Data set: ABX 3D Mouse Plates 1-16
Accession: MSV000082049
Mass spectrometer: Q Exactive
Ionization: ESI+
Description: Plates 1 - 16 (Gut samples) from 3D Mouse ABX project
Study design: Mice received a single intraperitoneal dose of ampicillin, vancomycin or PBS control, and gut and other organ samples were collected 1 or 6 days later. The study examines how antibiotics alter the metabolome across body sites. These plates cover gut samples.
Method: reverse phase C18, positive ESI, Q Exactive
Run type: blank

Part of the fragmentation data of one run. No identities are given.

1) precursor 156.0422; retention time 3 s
peak_mz = { 72.937, 74.097, 90.948, 96.114, 113.964, 130.063, 131.974, 132.958, 150.969, 156.042 };
RelativeIntensity = { 11, 21, 3, 2, 16, 15, 11, 8, 6, 100 };

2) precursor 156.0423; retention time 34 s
peak_mz = { 70.958, 72.937, 74.097, 80.974, 83.982, 90.948, 111.985, 113.964, 116.896, 130.063, 131.974, 132.958, 150.969, 156.042 };
RelativeIntensity = { 1, 11, 18, 1, 1, 3, 2, 10, 1, 12, 6, 7, 6, 100 };

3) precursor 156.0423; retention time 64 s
peak_mz = { 63.084, 72.937, 74.042, 74.097, 90.948, 96.969, 106.109, 113.964, 130.063, 131.975, 132.958, 132.978, 150.969, 156.042 };
RelativeIntensity = { 1, 8, 1, 19, 2, 1, 1, 10, 14, 5, 6, 1, 7, 100 };

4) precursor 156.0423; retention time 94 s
peak_mz = { 70.958, 72.937, 74.097, 90.948, 96.939, 113.964, 130.063, 131.974, 132.959, 134.120, 150.969, 156.042 };
RelativeIntensity = { 1, 9, 15, 2, 1, 10, 11, 5, 7, 1, 8, 100 };

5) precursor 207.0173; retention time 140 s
peak_mz = { 113.964, 115.964, 116.053, 116.972, 133.975, 156.991, 184.001 };
RelativeIntensity = { 3, 100, 4, 7, 39, 3, 11 };

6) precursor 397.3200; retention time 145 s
peak_mz = { 94.112, 289.768, 317.106, 328.662, 379.314, 380.318, 397.323 };
RelativeIntensity = { 7, 5, 6, 5, 100, 21, 22 };

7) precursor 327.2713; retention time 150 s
peak_mz = { 59.950, 77.006, 94.003, 94.093, 95.016, 95.086, 130.843, 191.056, 257.133, 300.125, 310.310, 315.376, 327.272 };
RelativeIntensity = { 3, 18, 4, 3, 100, 5, 4, 4, 5, 7, 22, 4, 23 };

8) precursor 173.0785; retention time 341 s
peak_mz = { 89.071, 92.874, 132.081, 170.858, 173.079 };
RelativeIntensity = { 3, 3, 19, 3, 100 };

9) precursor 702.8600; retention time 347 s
peak_mz = { 90.977, 158.964, 226.952, 294.941, 362.927 };
RelativeIntensity = { 64, 71, 100, 3, 11 };

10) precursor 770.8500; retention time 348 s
peak_mz = { 90.977, 158.964, 226.952, 362.926, 430.915 };
RelativeIntensity = { 52, 57, 100, 12, 3 };

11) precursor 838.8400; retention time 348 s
peak_mz = { 90.977, 158.964, 226.952, 294.939, 362.926, 430.914 };
RelativeIntensity = { 50, 55, 100, 3, 16, 11 };

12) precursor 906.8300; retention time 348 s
peak_mz = { 90.977, 158.964, 226.952, 362.927, 430.915 };
RelativeIntensity = { 45, 55, 100, 15, 14 };

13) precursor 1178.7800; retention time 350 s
peak_mz = { 90.977, 158.964, 226.952, 232.083, 239.139, 304.090, 362.929, 380.461, 420.188, 430.915, 469.729, 784.694, 939.057, 1133.848, 1156.320 };
RelativeIntensity = { 43, 36, 100, 3, 3, 3, 15, 3, 3, 5, 3, 4, 4, 4, 4 };

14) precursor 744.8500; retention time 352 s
peak_mz = { 64.978, 75.031, 75.988, 90.977, 124.015, 125.024, 200.953, 260.086, 336.926, 406.339 };
RelativeIntensity = { 53, 6, 6, 11, 7, 8, 100, 7, 33, 9 };

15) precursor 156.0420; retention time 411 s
peak_mz = { 53.940, 70.958, 72.937, 74.097, 74.938, 90.948, 102.948, 108.958, 111.985, 113.964, 114.967, 115.964, 130.063, 131.974, 132.958, 142.967, 150.969, 156.042 };
RelativeIntensity = { 3, 9, 84, 11, 3, 38, 5, 8, 11, 100, 8, 6, 11, 62, 34, 3, 43, 70 };

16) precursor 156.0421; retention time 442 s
peak_mz = { 70.958, 72.937, 73.938, 74.097, 88.968, 90.948, 96.938, 102.948, 111.984, 113.964, 114.948, 114.966, 115.964, 130.063, 131.974, 132.959, 150.969, 156.042 };
RelativeIntensity = { 5, 55, 2, 20, 3, 23, 2, 3, 7, 64, 2, 2, 6, 13, 29, 26, 37, 100 };

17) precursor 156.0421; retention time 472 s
peak_mz = { 70.958, 72.937, 74.097, 90.948, 96.938, 96.969, 102.948, 108.959, 111.984, 113.964, 114.948, 115.964, 130.063, 131.974, 132.959, 133.975, 150.969, 156.042 };
RelativeIntensity = { 7, 36, 17, 13, 1, 2, 1, 2, 7, 44, 2, 5, 16, 20, 18, 2, 20, 100 };

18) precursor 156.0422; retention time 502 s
peak_mz = { 53.939, 70.958, 72.937, 74.097, 88.969, 90.948, 111.985, 113.964, 114.968, 115.963, 118.943, 126.955, 130.063, 131.974, 132.958, 142.967, 150.969, 156.042 };
RelativeIntensity = { 1, 5, 25, 20, 2, 12, 6, 29, 1, 1, 2, 1, 16, 13, 14, 1, 23, 100 };

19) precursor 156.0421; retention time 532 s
peak_mz = { 54.987, 70.958, 72.937, 74.097, 81.024, 90.948, 102.948, 105.932, 108.959, 111.985, 113.964, 114.966, 115.964, 130.063, 131.974, 132.959, 150.969, 156.042 };
RelativeIntensity = { 1, 3, 21, 18, 1, 12, 1, 1, 1, 3, 23, 1, 2, 12, 13, 11, 13, 100 };

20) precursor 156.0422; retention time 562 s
peak_mz = { 70.958, 72.937, 74.097, 90.948, 102.949, 111.984, 112.052, 113.964, 114.948, 115.965, 126.956, 130.063, 131.975, 132.958, 150.969, 156.042 };
RelativeIntensity = { 3, 17, 21, 7, 1, 3, 2, 22, 1, 2, 1, 14, 11, 14, 14, 100 };

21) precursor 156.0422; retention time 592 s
peak_mz = { 70.958, 72.937, 73.938, 74.097, 90.948, 96.969, 102.948, 108.959, 112.052, 113.964, 114.966, 115.964, 130.063, 131.974, 132.959, 142.967, 150.969, 156.042 };
RelativeIntensity = { 3, 32, 2, 21, 15, 2, 2, 1, 2, 42, 1, 3, 12, 22, 6, 2, 9, 100 };

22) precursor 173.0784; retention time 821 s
peak_mz = { 52.900, 132.081, 159.106, 173.079 };
RelativeIntensity = { 3, 14, 3, 100 };

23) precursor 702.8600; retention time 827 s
peak_mz = { 90.977, 105.870, 158.964, 226.952, 226.975, 362.927, 614.976 };
RelativeIntensity = { 54, 2, 66, 100, 4, 15, 2 };

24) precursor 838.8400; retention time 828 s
peak_mz = { 90.977, 158.964, 226.952, 294.938, 362.927, 430.915 };
RelativeIntensity = { 41, 53, 100, 5, 21, 10 };

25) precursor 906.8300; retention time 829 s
peak_mz = { 90.977, 158.964, 226.952, 362.927, 430.914 };
RelativeIntensity = { 46, 59, 100, 16, 11 };

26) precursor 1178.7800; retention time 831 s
peak_mz = { 90.027, 90.977, 144.839, 158.964, 226.952, 362.927, 430.913, 474.978, 617.065, 675.654, 694.101, 743.340, 939.712 };
RelativeIntensity = { 4, 26, 4, 42, 100, 7, 7, 5, 5, 5, 5, 5, 5 };

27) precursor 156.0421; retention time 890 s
peak_mz = { 70.958, 72.937, 74.097, 88.968, 90.948, 102.948, 108.958, 111.984, 113.964, 114.966, 115.964, 130.063, 131.974, 132.958, 140.951, 142.967, 150.969, 156.042 };
RelativeIntensity = { 13, 73, 11, 5, 31, 5, 6, 10, 100, 6, 8, 9, 53, 28, 6, 4, 32, 62 };

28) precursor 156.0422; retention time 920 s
peak_mz = { 70.958, 72.937, 74.097, 74.938, 88.969, 90.948, 102.948, 111.985, 113.964, 114.948, 115.965, 130.063, 131.974, 132.959, 140.951, 142.968, 150.969, 156.042 };
RelativeIntensity = { 6, 41, 18, 2, 2, 16, 2, 3, 43, 2, 5, 12, 25, 22, 2, 2, 22, 100 };

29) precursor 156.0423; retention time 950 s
peak_mz = { 70.958, 72.937, 73.076, 74.097, 83.931, 90.948, 102.948, 108.959, 111.984, 113.964, 114.949, 130.063, 131.975, 132.958, 142.967, 150.969, 156.042 };
RelativeIntensity = { 3, 22, 1, 19, 1, 10, 2, 2, 2, 24, 2, 13, 17, 13, 2, 16, 100 };
